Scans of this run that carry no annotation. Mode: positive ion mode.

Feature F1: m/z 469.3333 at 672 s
picco 116.0740: 60, picco 117.1013: 52
picco 171.8619: 45, picco 172.1491: 100
picco 191.0746: 54, picco 200.9892: 46
picco 201.1727: 47, picco 217.1577: 53
picco 229.2022: 47, picco 238.2515: 54
picco 263.1793: 65, picco 271.3399: 59
picco 318.9086: 49, picco 330.2396: 61
picco 330.3047: 49, picco 337.3159: 51
picco 370.3057: 45, picco 402.9623: 55
picco 453.3383: 44, picco 466.4095: 61
picco 467.4061: 46, picco 467.4749: 51

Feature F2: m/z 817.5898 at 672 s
picco 118.1526: 26, picco 204.1422: 23
picco 227.0037: 21, picco 244.2117: 23
picco 251.1247: 22, picco 262.2018: 24
picco 265.1559: 22, picco 301.2423: 28
picco 307.3461: 24, picco 325.2777: 23
picco 335.3119: 22, picco 420.9775: 24
picco 465.3551: 24, picco 476.2989: 24
picco 535.4484: 38, picco 541.4047: 22
picco 559.2972: 23, picco 567.5461: 22
picco 813.7184: 26, picco 814.6979: 26
picco 815.7222: 100, picco 815.8164: 55

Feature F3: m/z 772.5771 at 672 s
picco 111.1334: 9, picco 134.1536: 9
picco 137.0299: 10, picco 157.0210: 10
picco 160.0031: 10, picco 206.1463: 10
picco 226.9970: 35, picco 361.2989: 9
picco 475.4045: 11, picco 477.3828: 9
picco 491.3958: 100, picco 492.4009: 29
picco 493.3972: 13, picco 494.6575: 11
picco 512.2649: 10, picco 567.0001: 9
picco 702.9697: 11, picco 721.5168: 11
picco 769.6438: 10, picco 769.6922: 17
picco 770.6621: 13, picco 770.6985: 19

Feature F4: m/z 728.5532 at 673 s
picco 126.1269: 2, picco 386.3597: 2
picco 447.2700: 100, picco 448.2740: 27
picco 449.2812: 5, picco 509.4173: 3
picco 645.4642: 2, picco 685.4269: 3
picco 686.4417: 3, picco 724.5920: 2
picco 725.4193: 4, picco 725.4749: 2
picco 726.5066: 2

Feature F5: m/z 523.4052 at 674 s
picco 111.0419: 3, picco 111.1177: 2
picco 184.8901: 2, picco 219.1650: 1
picco 232.2430: 1, picco 239.1599: 3
picco 267.1551: 1, picco 270.3153: 4
picco 271.3201: 2, picco 307.2335: 3
picco 308.2292: 2, picco 347.2936: 9
picco 348.2925: 3, picco 394.2998: 1
picco 434.3862: 1, picco 435.3443: 33
picco 436.3473: 9, picco 437.3408: 1
picco 506.4276: 1, picco 520.5759: 2
picco 521.4182: 8, picco 523.3978: 100

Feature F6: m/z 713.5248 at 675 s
picco 158.9584: 3, picco 233.1508: 4
picco 235.1943: 5, picco 247.8371: 4
picco 257.1118: 4, picco 267.2982: 4
picco 290.2720: 4, picco 311.9109: 4
picco 314.1539: 4, picco 329.2488: 4
picco 420.0019: 3, picco 459.3019: 3
picco 587.4615: 4, picco 609.0939: 3
picco 642.4220: 4, picco 643.5139: 4
picco 653.4250: 4, picco 710.1069: 3
picco 710.6997: 3, picco 710.8011: 4
picco 711.5498: 7, picco 713.5146: 100

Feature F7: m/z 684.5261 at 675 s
picco 226.9536: 3, picco 403.2461: 100
picco 404.2489: 28, picco 405.2458: 6
picco 406.2448: 2, picco 550.4855: 2
picco 682.4894: 3, picco 684.5184: 10

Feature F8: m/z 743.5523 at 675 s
picco 147.1109: 15, picco 155.0656: 14
picco 177.0851: 14, picco 205.1607: 15
picco 248.2603: 16, picco 249.1674: 15
picco 271.3154: 14, picco 286.9518: 14
picco 367.3313: 15, picco 405.2505: 17
picco 487.3653: 14, picco 491.2997: 100
picco 492.2949: 56, picco 493.4208: 17
picco 494.3276: 14, picco 533.7254: 15
picco 601.8461: 14, picco 644.4363: 15
picco 708.9725: 16, picco 740.5677: 24
picco 741.5094: 21, picco 741.5717: 26

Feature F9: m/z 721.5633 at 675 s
picco 163.0697: 11, picco 226.9486: 11
picco 277.1986: 13, picco 301.2515: 10
picco 351.1908: 11, picco 379.2665: 15
picco 422.2481: 11, picco 438.2585: 11
picco 450.2154: 10, picco 464.3187: 12
picco 491.2956: 15, picco 515.8992: 12
picco 517.4690: 11, picco 565.2922: 15
picco 642.9316: 11, picco 678.4183: 11
picco 679.4570: 12, picco 685.4130: 13
picco 719.4911: 28, picco 719.5323: 20
picco 719.5996: 12, picco 721.5595: 100

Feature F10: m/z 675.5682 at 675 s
picco 139.1377: 14, picco 146.1252: 20
picco 194.1216: 15, picco 198.1968: 15
picco 214.2440: 17, picco 239.1664: 21
picco 357.2287: 14, picco 433.2007: 14
picco 447.2677: 24, picco 449.3628: 15
picco 457.3799: 20, picco 458.3633: 100
picco 459.3675: 54, picco 460.3513: 22
picco 489.3401: 18, picco 586.4850: 32
picco 588.5082: 24, picco 633.3398: 34
picco 642.4220: 14, picco 671.5281: 14
picco 672.5016: 35, picco 673.5436: 54

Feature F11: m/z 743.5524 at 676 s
picco 132.1020: 1, picco 194.1081: 1
picco 213.1072: 1, picco 218.9398: 1
picco 392.2798: 1, picco 404.2463: 1
picco 405.2473: 1, picco 467.3908: 1
picco 491.2972: 39, picco 491.7742: 1
picco 492.3014: 10, picco 493.2971: 4
picco 525.3455: 1, picco 699.3620: 1
picco 701.7482: 1, picco 709.9810: 1
picco 739.3174: 1, picco 739.5761: 2
picco 740.5510: 1, picco 741.5183: 3
picco 741.6495: 2, picco 743.5466: 100

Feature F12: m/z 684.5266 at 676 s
picco 226.9589: 2, picco 318.2420: 2
picco 387.3072: 2, picco 403.2470: 100
picco 404.2479: 25, picco 405.2563: 6
picco 550.4875: 2, picco 599.5189: 2
picco 684.5184: 11

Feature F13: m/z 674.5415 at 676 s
picco 50.0477: 6, picco 172.1361: 9
picco 194.1124: 10, picco 221.2251: 6
picco 311.1492: 6, picco 381.2892: 7
picco 458.3575: 67, picco 459.3697: 22
picco 460.3491: 8, picco 469.2601: 6
picco 478.5446: 6, picco 494.5719: 7
picco 585.4996: 11, picco 586.4782: 10
picco 587.5078: 19, picco 618.5423: 6
picco 633.3473: 10, picco 635.3591: 6
picco 671.4843: 6, picco 672.5441: 6
picco 672.9064: 8, picco 674.5331: 100

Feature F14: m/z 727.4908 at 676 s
picco 214.1544: 8, picco 252.8981: 8
picco 283.1553: 7, picco 357.1579: 7
picco 385.8770: 9, picco 437.1997: 8
picco 447.2710: 51, picco 447.3282: 11
picco 448.2780: 29, picco 460.3387: 7
picco 536.2812: 6, picco 557.3344: 6
picco 569.3465: 7, picco 587.4529: 6
picco 653.4822: 7, picco 685.4346: 13
picco 686.4368: 12, picco 706.9879: 10
picco 724.5815: 9, picco 725.4855: 9
picco 725.5362: 9, picco 727.4847: 100

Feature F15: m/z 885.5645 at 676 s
picco 226.9520: 18, picco 243.9409: 6
picco 315.0970: 6, picco 441.2856: 8
picco 492.2951: 6, picco 549.2467: 11
picco 550.2589: 11, picco 591.2590: 11
picco 592.2469: 9, picco 608.2517: 13
picco 609.2730: 27, picco 610.2803: 7
picco 611.2640: 7, picco 825.5358: 9
picco 826.5489: 8, picco 827.5558: 8
picco 882.5795: 6, picco 882.9723: 6
picco 883.5089: 7, picco 883.6091: 11
picco 883.6776: 14, picco 885.5588: 100

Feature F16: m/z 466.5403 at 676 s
picco 107.9394: 9, picco 109.1087: 8
picco 192.1582: 9, picco 214.2593: 7
picco 218.9133: 11, picco 227.9476: 8
picco 228.2060: 9, picco 252.2908: 7
picco 253.9024: 9, picco 256.2673: 7
picco 329.8492: 11, picco 329.9323: 7
picco 335.9897: 10, picco 352.3598: 8
picco 422.4575: 7, picco 448.1199: 7
picco 452.6815: 7, picco 463.3863: 7
picco 463.4365: 7, picco 464.4148: 9
picco 464.4825: 10, picco 466.5335: 100

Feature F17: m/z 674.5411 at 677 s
picco 168.0657: 14, picco 172.1383: 12
picco 229.1535: 13, picco 267.1972: 15
picco 369.7457: 12, picco 433.2625: 13
picco 458.3596: 81, picco 459.3657: 26
picco 460.3746: 21, picco 553.1826: 15
picco 585.5026: 15, picco 586.4653: 13
picco 633.3458: 46, picco 634.3472: 16
picco 635.3386: 14, picco 671.4821: 20
picco 671.5159: 12, picco 671.5449: 38
picco 672.4688: 14, picco 672.5483: 19
picco 672.6135: 13, picco 674.5333: 100

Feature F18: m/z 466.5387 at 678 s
picco 214.2529: 44, picco 228.2386: 28
picco 240.2757: 31, picco 241.2825: 33
picco 242.2449: 100, picco 242.2854: 35
picco 242.7782: 38, picco 243.0168: 35
picco 298.3085: 35, picco 317.3932: 35
picco 319.2965: 31, picco 345.6628: 31
picco 389.0846: 31, picco 400.3772: 31
picco 427.4987: 38, picco 447.8702: 31
picco 464.3625: 38, picco 464.4470: 30
picco 464.5141: 60

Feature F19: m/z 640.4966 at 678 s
picco 152.1426: 10, picco 155.0755: 7
picco 226.9518: 8, picco 265.9689: 8
picco 283.2618: 10, picco 310.2819: 8
picco 317.2301: 11, picco 324.2051: 9
picco 355.2564: 7, picco 358.7611: 8
picco 359.2219: 100, picco 360.2292: 30
picco 361.2231: 11, picco 384.8173: 8
picco 437.8522: 8, picco 486.9785: 8
picco 570.2050: 9, picco 576.4905: 8
picco 637.4955: 17, picco 638.4705: 18
picco 638.6238: 8, picco 640.4891: 13

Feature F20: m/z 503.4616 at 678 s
picco 109.1001: 6, picco 253.8574: 8
picco 270.9744: 8, picco 272.1190: 10
picco 290.2752: 7, picco 309.9875: 7
picco 312.3221: 7, picco 337.1718: 6
picco 352.8148: 12, picco 369.9638: 8
picco 377.2265: 7, picco 415.2106: 7
picco 427.3095: 7, picco 437.2444: 6
picco 439.3193: 7, picco 463.2169: 7
picco 467.7856: 7, picco 500.5189: 10
picco 501.3345: 13, picco 501.3513: 17
picco 501.5258: 7, picco 503.4580: 100

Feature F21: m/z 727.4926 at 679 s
picco 103.0920: 17, picco 140.0721: 14
picco 160.1300: 17, picco 172.1343: 18
picco 199.0953: 15, picco 328.2630: 14
picco 332.2781: 16, picco 447.3474: 100
picco 448.3509: 36, picco 448.4077: 15
picco 449.3565: 22, picco 449.4662: 14
picco 460.4142: 14, picco 472.6968: 16
picco 509.4764: 17, picco 640.5927: 16
picco 658.5814: 15, picco 685.5572: 74
picco 686.5591: 53, picco 723.6595: 14
picco 725.5922: 17, picco 725.6519: 56

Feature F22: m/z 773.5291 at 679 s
picco 150.8609: 33, picco 158.9895: 72
picco 185.0687: 40, picco 226.9908: 72
picco 244.2056: 36, picco 259.2963: 33
picco 308.3546: 32, picco 339.2953: 31
picco 354.2274: 38, picco 362.9926: 35
picco 380.4420: 34, picco 430.9874: 46
picco 431.4012: 35, picco 491.3519: 38
picco 491.3856: 71, picco 497.3913: 100
picco 517.3638: 41, picco 635.0068: 42
picco 670.0616: 36, picco 769.7139: 37
picco 770.6868: 52, picco 771.7004: 50

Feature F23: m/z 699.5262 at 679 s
picco 131.1154: 11, picco 158.9943: 17
picco 226.9952: 27, picco 302.2893: 11
picco 361.3003: 12, picco 392.4458: 10
picco 430.9908: 20, picco 441.3507: 10
picco 447.3479: 100, picco 448.3515: 26
picco 449.3621: 15, picco 496.0257: 10
picco 513.1264: 12, picco 564.6101: 15
picco 613.6334: 16, picco 632.6730: 16
picco 674.6187: 11, picco 696.3589: 10
picco 696.6243: 11, picco 696.8159: 11
picco 697.5482: 11, picco 697.6158: 25

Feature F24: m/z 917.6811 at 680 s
picco 247.1443: 45, picco 255.2788: 74
picco 271.0119: 43, picco 307.0872: 50
picco 405.3396: 42, picco 406.9174: 43
picco 449.4499: 49, picco 450.4481: 46
picco 493.4023: 56, picco 494.6576: 62
picco 495.6581: 84, picco 523.4576: 47
picco 566.9678: 48, picco 576.3952: 44
picco 708.9526: 45, picco 730.7882: 45
picco 870.5234: 51, picco 899.0829: 44
picco 914.7556: 80, picco 914.8365: 100
picco 915.8102: 66, picco 915.8732: 50

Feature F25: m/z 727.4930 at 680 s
picco 185.1842: 40, picco 208.1723: 37
picco 341.2744: 30, picco 343.2665: 35
picco 381.4560: 37, picco 442.4093: 31
picco 447.3533: 89, picco 489.3988: 35
picco 514.4958: 33, picco 533.4375: 38
picco 557.4491: 35, picco 560.6115: 31
picco 583.4604: 33, picco 633.7951: 34
picco 639.6854: 32, picco 669.6650: 31
picco 685.5559: 100, picco 686.5640: 57
picco 687.5622: 32, picco 707.6920: 35
picco 723.6828: 31, picco 725.6033: 39

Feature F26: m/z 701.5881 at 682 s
picco 158.9655: 22, picco 243.2313: 10
picco 351.2172: 10, picco 362.9240: 14
picco 411.4443: 10, picco 430.9203: 17
picco 431.9242: 11, picco 447.2677: 25
picco 448.2677: 11, picco 485.3920: 12
picco 485.4208: 13, picco 494.5693: 10
picco 498.8926: 23, picco 526.7783: 10
picco 613.5303: 22, picco 664.9172: 11
picco 697.4185: 11, picco 698.4959: 12
picco 698.5747: 11, picco 698.9691: 11
picco 699.5114: 51, picco 701.5814: 100

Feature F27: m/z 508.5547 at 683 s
picco 86.9921: 35, picco 94.0814: 33
picco 152.1657: 35, picco 152.9548: 34
picco 182.0841: 40, picco 182.1808: 36
picco 210.1950: 31, picco 246.2681: 31
picco 256.3164: 53, picco 279.1416: 28
picco 284.3510: 100, picco 285.3427: 37
picco 314.0456: 31, picco 335.1937: 34
picco 348.0135: 33, picco 365.3717: 30
picco 426.9314: 32, picco 505.1997: 29
picco 505.5926: 33, picco 506.4420: 48
picco 506.4961: 34, picco 506.6613: 31

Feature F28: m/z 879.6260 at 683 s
picco 95.0977: 67, picco 171.1346: 74
picco 173.1035: 67, picco 226.9890: 68
picco 234.2432: 67, picco 289.1190: 68
picco 309.2634: 71, picco 331.2334: 72
picco 449.4577: 71, picco 476.3392: 78
picco 494.6532: 86, picco 561.5878: 74
picco 575.2303: 70, picco 609.5788: 68
picco 809.6726: 72, picco 845.6115: 93
picco 875.7421: 93, picco 875.7616: 86
picco 875.8314: 100, picco 876.7706: 80
picco 877.6912: 88, picco 877.7667: 70

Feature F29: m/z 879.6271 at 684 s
picco 158.9909: 55, picco 230.9725: 70
picco 266.2597: 61, picco 327.9325: 56
picco 334.0157: 60, picco 398.2766: 60
picco 449.4466: 60, picco 479.1773: 55
picco 500.3678: 65, picco 531.4680: 59
picco 533.4521: 55, picco 585.5651: 60
picco 628.6781: 79, picco 634.9902: 59
picco 747.6745: 60, picco 750.1583: 58
picco 849.2178: 91, picco 866.8950: 59
picco 875.7381: 90, picco 876.7397: 78
picco 876.8294: 75, picco 877.7504: 100

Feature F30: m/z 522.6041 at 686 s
picco 111.1191: 26, picco 184.8870: 50
picco 251.8436: 27, picco 254.7704: 24
picco 269.0667: 25, picco 270.3152: 49
picco 271.3213: 35, picco 299.1191: 24
picco 331.8380: 24, picco 431.8906: 36
picco 435.3471: 41, picco 453.4028: 26
picco 461.3365: 24, picco 488.3257: 24
picco 507.4020: 26, picco 516.4031: 24
picco 517.0998: 29, picco 519.3322: 25
picco 519.5484: 26, picco 520.3950: 29
picco 520.4484: 100, picco 520.5779: 63

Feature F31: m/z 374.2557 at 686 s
picco 97.0128: 54, picco 105.0735: 100
picco 117.0646: 61, picco 127.0448: 54
picco 128.0495: 50, picco 129.0763: 66
picco 136.0323: 55, picco 141.0593: 54
picco 148.1093: 56, picco 152.0512: 57
picco 157.0963: 57, picco 161.0901: 57
picco 185.1294: 66, picco 190.1235: 74
picco 197.0459: 57, picco 198.1258: 52
picco 261.1826: 52, picco 274.1539: 59
picco 352.3948: 62, picco 354.3102: 63
picco 371.1561: 65, picco 372.1617: 63

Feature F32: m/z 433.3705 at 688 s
picco 96.0493: 8, picco 153.0623: 12
picco 158.9630: 13, picco 163.0393: 9
picco 167.0729: 7, picco 192.9395: 8
picco 196.0565: 7, picco 213.0605: 9
picco 213.9794: 7, picco 219.1045: 11
picco 226.9496: 22, picco 295.1720: 8
picco 387.4733: 10, picco 388.1906: 11
picco 390.3763: 10, picco 391.3653: 9
picco 430.3434: 10, picco 430.4466: 7
picco 431.2590: 8, picco 431.3036: 10
picco 431.7855: 8, picco 433.3681: 100

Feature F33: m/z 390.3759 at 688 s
picco 140.0007: 6, picco 177.0852: 6
picco 184.2001: 6, picco 188.9026: 6
picco 235.0968: 6, picco 252.8811: 10
picco 286.8576: 6, picco 291.1205: 6
picco 293.1206: 6, picco 309.2315: 8
picco 310.8084: 7, picco 323.1370: 8
picco 323.2780: 8, picco 331.2238: 8
picco 353.9676: 6, picco 359.9689: 8
picco 373.2022: 9, picco 378.3914: 6
picco 385.3060: 8, picco 388.1552: 9
picco 388.3866: 13, picco 390.3705: 100

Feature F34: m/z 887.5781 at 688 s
picco 158.9654: 16, picco 163.0825: 11
picco 226.9494: 20, picco 327.0786: 11
picco 522.5938: 15, picco 549.2470: 24
picco 550.2609: 14, picco 551.2658: 14
picco 575.2677: 13, picco 586.4915: 14
picco 591.2607: 52, picco 592.2561: 11
picco 608.2711: 29, picco 609.2682: 64
picco 610.2671: 10, picco 611.2689: 12
picco 749.5256: 12, picco 826.4987: 11
picco 883.5880: 13, picco 884.6138: 17
picco 885.5576: 100, picco 887.5657: 90

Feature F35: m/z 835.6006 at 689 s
picco 130.1595: 35, picco 158.9610: 55
picco 177.1161: 24, picco 226.9531: 100
picco 263.1315: 24, picco 272.1891: 30
picco 322.3469: 29, picco 415.3553: 25
picco 430.9117: 40, picco 466.5361: 35
picco 526.3419: 23, picco 531.8765: 25
picco 562.1951: 24, picco 566.8809: 47
picco 605.3789: 28, picco 702.8661: 33
picco 798.0278: 26, picco 801.8498: 24
picco 831.6069: 57, picco 832.6252: 24
picco 833.6227: 71, picco 833.6672: 33

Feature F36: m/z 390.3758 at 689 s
picco 95.9611: 5, picco 134.0974: 5
picco 158.1408: 6, picco 193.1045: 5
picco 228.8034: 5, picco 247.1710: 5
picco 255.1551: 5, picco 256.1225: 4
picco 260.2541: 5, picco 279.1526: 5
picco 322.2445: 9, picco 330.2486: 4
picco 370.2268: 4, picco 372.2246: 5
picco 387.2188: 4, picco 388.3152: 5
picco 388.3868: 3, picco 390.3712: 100

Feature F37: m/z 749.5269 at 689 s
picco 120.9947: 36, picco 123.1186: 32
picco 210.1817: 31, picco 219.2508: 40
picco 308.2894: 33, picco 311.2645: 33
picco 331.2331: 32, picco 380.1492: 31
picco 397.2202: 38, picco 495.2919: 91
picco 496.2886: 41, picco 579.3282: 36
picco 586.4370: 35, picco 706.4890: 35
picco 709.3675: 40, picco 710.3840: 100
picco 711.3777: 86, picco 711.5898: 33
picco 712.3809: 47, picco 746.4825: 47
picco 747.5311: 65, picco 747.5844: 70

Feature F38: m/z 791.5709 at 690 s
picco 158.9637: 40, picco 226.9519: 78
picco 235.1289: 54, picco 246.1093: 36
picco 246.1436: 33, picco 251.1869: 36
picco 255.2310: 51, picco 268.8511: 38
picco 309.1981: 32, picco 365.2609: 34
picco 465.2128: 36, picco 486.4052: 34
picco 495.3297: 32, picco 509.2727: 34
picco 509.5342: 32, picco 535.3223: 40
picco 577.3644: 52, picco 721.4601: 42
picco 787.5534: 39, picco 788.5179: 44
picco 789.5508: 100, picco 789.6211: 60

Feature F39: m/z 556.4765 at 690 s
picco 206.1070: 60, picco 221.1849: 58
picco 231.2117: 63, picco 322.2356: 78
picco 327.3970: 60, picco 352.8878: 57
picco 391.1621: 58, picco 419.9506: 82
picco 461.3831: 57, picco 467.2927: 61
picco 489.4210: 58, picco 498.2663: 100
picco 499.4799: 72, picco 504.4918: 57
picco 508.5375: 63, picco 517.4688: 65
picco 519.3120: 59, picco 525.3324: 65
picco 535.4966: 95, picco 553.3882: 87
picco 553.4233: 100, picco 554.3752: 65

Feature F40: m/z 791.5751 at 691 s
picco 226.9544: 64, picco 236.1306: 35
picco 272.1632: 34, picco 287.1693: 33
picco 295.1629: 57, picco 323.7159: 35
picco 464.0667: 34, picco 487.2389: 39
picco 497.3065: 35, picco 498.6833: 34
picco 535.3200: 51, picco 584.5042: 35
picco 650.6000: 36, picco 727.4783: 70
picco 744.4982: 38, picco 775.7585: 38
picco 787.5508: 40, picco 787.5920: 100
picco 787.6713: 46, picco 788.5394: 54
picco 788.6010: 61, picco 789.5596: 84

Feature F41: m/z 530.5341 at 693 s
picco 95.0852: 37, picco 136.1078: 100
picco 147.1095: 46, picco 164.1526: 42
picco 189.0957: 37, picco 190.0897: 39
picco 226.2474: 44, picco 226.9491: 81
picco 245.1463: 42, picco 252.2658: 49
picco 256.2599: 43, picco 260.2348: 96
picco 262.1761: 47, picco 312.3228: 38
picco 350.3078: 48, picco 372.3262: 37
picco 401.7406: 39, picco 413.7766: 44
picco 450.3078: 40, picco 516.4695: 85
picco 527.3956: 46, picco 528.4981: 45

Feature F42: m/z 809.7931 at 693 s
picco 140.0535: 3, picco 157.1080: 3
picco 218.0606: 3, picco 226.9529: 4
picco 257.2498: 3, picco 263.1286: 3
picco 306.1388: 3, picco 328.1704: 4
picco 376.1801: 4, picco 383.2967: 3
picco 399.2792: 4, picco 416.3827: 100
picco 417.3846: 22, picco 418.3835: 7
picco 433.2793: 4, picco 534.2518: 7
picco 535.2704: 7, picco 642.9607: 3
picco 806.6964: 4, picco 807.5365: 5
picco 807.5904: 4, picco 807.6911: 5

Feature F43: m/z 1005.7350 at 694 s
picco 115.0764: 36, picco 127.1631: 36
picco 186.1427: 39, picco 226.9417: 79
picco 249.1116: 44, picco 303.1792: 37
picco 318.9808: 40, picco 354.1999: 37
picco 358.2265: 37, picco 362.9360: 36
picco 403.2019: 37, picco 427.9847: 37
picco 433.8098: 37, picco 494.5589: 100
picco 537.2289: 41, picco 731.3860: 38
picco 768.5261: 48, picco 775.5103: 44
picco 1002.6257: 82, picco 1003.6813: 40
picco 1003.7228: 60, picco 1003.9053: 43

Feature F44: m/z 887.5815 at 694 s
picco 449.2774: 15, picco 494.5641: 91
picco 495.2953: 9, picco 495.5629: 29
picco 496.5679: 11, picco 531.2382: 10
picco 532.2450: 17, picco 549.2385: 29
picco 550.2539: 18, picco 551.2516: 9
picco 575.2799: 10, picco 591.2536: 39
picco 592.2458: 16, picco 593.2664: 14
picco 608.2621: 19, picco 609.2659: 100
picco 610.2668: 57, picco 611.2827: 14
picco 749.5199: 22, picco 884.6182: 13
picco 885.5432: 24, picco 885.6627: 11

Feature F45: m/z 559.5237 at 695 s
picco 187.1494: 26, picco 226.9613: 35
picco 249.8166: 30, picco 303.1803: 27
picco 303.2357: 28, picco 319.2415: 32
picco 322.2283: 30, picco 374.2925: 30
picco 390.2729: 32, picco 394.3884: 29
picco 410.4289: 36, picco 418.8704: 35
picco 435.6829: 32, picco 486.4227: 33
picco 487.0023: 32, picco 502.3884: 27
picco 502.4509: 30, picco 507.7063: 28
picco 545.9202: 36, picco 556.4707: 68
picco 557.4752: 100, picco 557.9786: 28

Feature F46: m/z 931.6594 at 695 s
picco 134.1147: 46, picco 158.9700: 50
picco 174.1355: 49, picco 176.1371: 54
picco 226.9523: 56, picco 260.0803: 53
picco 277.2135: 48, picco 305.1553: 52
picco 309.7617: 47, picco 361.2174: 53
picco 394.4016: 100, picco 396.2720: 50
picco 429.3874: 48, picco 536.6136: 69
picco 651.4183: 55, picco 911.6182: 52
picco 927.6069: 97, picco 928.5978: 67
picco 928.6979: 55, picco 929.5952: 83
picco 929.6460: 79, picco 929.6678: 70

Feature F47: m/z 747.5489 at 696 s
picco 144.0464: 34, picco 165.8999: 34
picco 311.2556: 52, picco 325.2516: 34
picco 409.2592: 33, picco 463.2372: 34
picco 493.2805: 33, picco 495.2937: 100
picco 496.2953: 43, picco 519.3298: 47
picco 565.8588: 33, picco 709.3788: 82
picco 710.3706: 49, picco 715.4235: 43
picco 743.5582: 44, picco 744.5355: 49
picco 744.5499: 40, picco 744.5704: 59
picco 745.2364: 42, picco 745.4772: 54
picco 745.5352: 82, picco 745.6236: 37

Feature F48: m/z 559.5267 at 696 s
picco 109.0999: 39, picco 134.9993: 43
picco 143.0878: 38, picco 158.9630: 52
picco 185.2083: 40, picco 226.9500: 37
picco 227.1959: 36, picco 244.8907: 50
picco 247.1695: 40, picco 267.1576: 41
picco 268.3006: 42, picco 280.1147: 41
picco 285.2375: 35, picco 410.2406: 37
picco 493.1189: 41, picco 510.4605: 35
picco 529.6396: 39, picco 531.3953: 43
picco 544.4998: 37, picco 556.4528: 49
picco 557.4754: 100, picco 557.5573: 48

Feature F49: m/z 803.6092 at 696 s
picco 158.9626: 40, picco 181.1223: 27
picco 207.1375: 28, picco 226.9522: 37
picco 236.1499: 32, picco 280.1680: 28
picco 312.2971: 28, picco 362.9343: 26
picco 386.2271: 26, picco 430.9160: 29
picco 472.4752: 26, picco 473.7176: 26
picco 510.4560: 25, picco 572.4490: 26
picco 599.5031: 26, picco 600.5187: 26
picco 799.5383: 45, picco 800.5563: 37
picco 800.6559: 66, picco 801.5035: 63
picco 801.5925: 100, picco 801.6520: 42

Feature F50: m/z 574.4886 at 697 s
picco 165.9260: 20, picco 175.1043: 24
picco 215.0841: 21, picco 233.2177: 20
picco 259.0237: 23, picco 277.2218: 19
picco 295.1902: 46, picco 296.1883: 25
picco 307.2251: 26, picco 371.1466: 24
picco 417.0623: 19, picco 419.1906: 28
picco 442.2863: 21, picco 492.5725: 20
picco 530.1223: 20, picco 530.5236: 35
picco 531.5007: 23, picco 531.5297: 33
picco 540.0477: 20, picco 567.1395: 23
picco 572.4649: 100, picco 572.5735: 24

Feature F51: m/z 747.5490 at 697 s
picco 54.0296: 10, picco 209.1394: 7
picco 226.9557: 12, picco 266.1769: 8
picco 291.1136: 7, picco 328.0835: 9
picco 452.2912: 9, picco 495.2884: 15
picco 659.4523: 8, picco 705.5058: 10
picco 709.3850: 17, picco 710.3978: 11
picco 711.3781: 8, picco 744.5489: 15
picco 744.6085: 8, picco 744.6432: 8
picco 745.4459: 8, picco 745.5486: 16
picco 745.5894: 11, picco 745.6083: 12
picco 745.7421: 10, picco 747.5384: 100

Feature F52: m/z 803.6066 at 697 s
picco 136.1351: 6, picco 146.1156: 7
picco 226.9542: 9, picco 269.8848: 6
picco 290.1263: 6, picco 301.1479: 6
picco 362.9292: 9, picco 469.3929: 6
picco 470.8644: 7, picco 503.4135: 6
picco 546.3333: 8, picco 562.4381: 9
picco 595.5546: 6, picco 597.4191: 7
picco 634.8652: 8, picco 800.5248: 10
picco 800.6241: 14, picco 800.6911: 8
picco 801.5038: 9, picco 801.5840: 26
picco 801.6748: 10, picco 803.5987: 100

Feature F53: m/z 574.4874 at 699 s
picco 111.1187: 8, picco 137.1286: 7
picco 145.1048: 14, picco 152.0570: 6
picco 184.8734: 7, picco 241.1500: 6
picco 256.2683: 6, picco 260.2266: 7
picco 294.9261: 7, picco 316.1222: 6
picco 320.1797: 6, picco 373.2640: 6
picco 439.1511: 6, picco 442.1529: 6
picco 530.5285: 20, picco 531.5209: 8
picco 537.1985: 7, picco 552.5753: 10
picco 570.8573: 7, picco 572.4603: 15
picco 572.5455: 7, picco 574.4803: 100

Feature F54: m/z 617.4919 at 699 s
picco 226.9634: 5, picco 239.1023: 4
picco 328.6717: 5, picco 357.1953: 5
picco 371.2755: 13, picco 376.3194: 5
picco 389.2745: 53, picco 390.2841: 13
picco 392.2712: 4, picco 394.3083: 4
picco 412.1876: 4, picco 459.3793: 4
picco 556.4387: 4, picco 585.0048: 4
picco 599.4783: 9, picco 600.5554: 5
picco 614.4652: 5, picco 614.4987: 5
picco 615.4445: 4, picco 615.5263: 7
picco 615.6597: 5, picco 617.4876: 100

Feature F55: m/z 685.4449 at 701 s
picco 50.0054: 1, picco 101.0615: 1
picco 137.1006: 1, picco 226.9482: 3
picco 379.9229: 1, picco 389.2831: 3
picco 390.2833: 2, picco 403.2404: 2
picco 404.2566: 1, picco 407.2484: 2
picco 444.3161: 1, picco 445.3389: 2
picco 496.2869: 1, picco 551.2331: 2
picco 552.3411: 1, picco 606.0380: 1
picco 617.4818: 6, picco 618.4927: 3
picco 666.4318: 1, picco 677.1198: 1
picco 683.4763: 3, picco 685.4368: 100

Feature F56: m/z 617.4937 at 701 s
picco 212.1870: 5, picco 243.2219: 5
picco 264.0577: 5, picco 333.2516: 4
picco 371.2679: 8, picco 389.2746: 49
picco 389.3357: 5, picco 390.2812: 17
picco 391.2877: 7, picco 426.3558: 5
picco 427.3553: 4, picco 488.4295: 5
picco 529.3575: 5, picco 584.8629: 6
picco 599.4746: 12, picco 600.4933: 6
picco 605.2250: 5, picco 614.4794: 8
picco 614.5555: 5, picco 615.4729: 12
picco 615.5543: 6, picco 617.4867: 100

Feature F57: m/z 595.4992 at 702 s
picco 125.1015: 4, picco 184.8924: 3
picco 218.9133: 3, picco 226.9510: 5
picco 304.2682: 4, picco 312.2970: 4
picco 313.2837: 3, picco 314.2708: 3
picco 321.8736: 3, picco 339.2002: 3
picco 341.3589: 4, picco 349.2769: 4
picco 392.7528: 4, picco 430.9302: 3
picco 494.2398: 3, picco 494.5673: 4
picco 521.7842: 3, picco 576.5074: 4
picco 589.0747: 3, picco 593.4058: 4
picco 593.4750: 8, picco 595.4926: 100

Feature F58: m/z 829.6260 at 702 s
picco 122.0997: 11, picco 158.9588: 5
picco 162.1310: 5, picco 163.1208: 5
picco 230.1463: 6, picco 272.1754: 5
picco 291.1649: 5, picco 311.9395: 5
picco 379.2245: 5, picco 418.7920: 6
picco 450.2963: 5, picco 548.2891: 5
picco 572.4706: 6, picco 617.4487: 6
picco 692.8292: 5, picco 811.9057: 6
picco 812.3027: 6, picco 826.5630: 6
picco 827.3121: 9, picco 827.5541: 8
picco 827.6470: 7, picco 829.6207: 100

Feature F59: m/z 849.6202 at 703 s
picco 132.9933: 21, picco 146.1178: 100
picco 148.1267: 36, picco 158.9838: 19
picco 187.1426: 20, picco 189.1416: 23
picco 192.1719: 20, picco 195.7836: 20
picco 226.9539: 20, picco 277.1392: 27
picco 284.1609: 20, picco 300.1028: 20
picco 307.2471: 20, picco 419.2320: 19
picco 445.1671: 20, picco 563.4731: 27
picco 685.4335: 29, picco 844.5991: 23
picco 845.6121: 95, picco 846.6095: 75
picco 847.5551: 38, picco 847.6246: 38

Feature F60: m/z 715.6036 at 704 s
picco 67.0366: 4, picco 165.0914: 4
picco 226.9568: 6, picco 296.1370: 4
picco 299.3169: 4, picco 347.2635: 8
picco 398.2499: 4, picco 447.9137: 4
picco 497.3384: 3, picco 500.4226: 4
picco 576.5390: 4, picco 597.1684: 4
picco 627.5451: 21, picco 628.5493: 12
picco 629.5599: 7, picco 644.5181: 5
picco 646.0796: 4, picco 649.5161: 4
picco 712.5193: 4, picco 713.0112: 4
picco 713.4925: 8, picco 715.5970: 100

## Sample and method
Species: Cyanobacteria
MS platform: maXis
Method: maXis instrument
Data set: Cyanobacterial collection Plate31
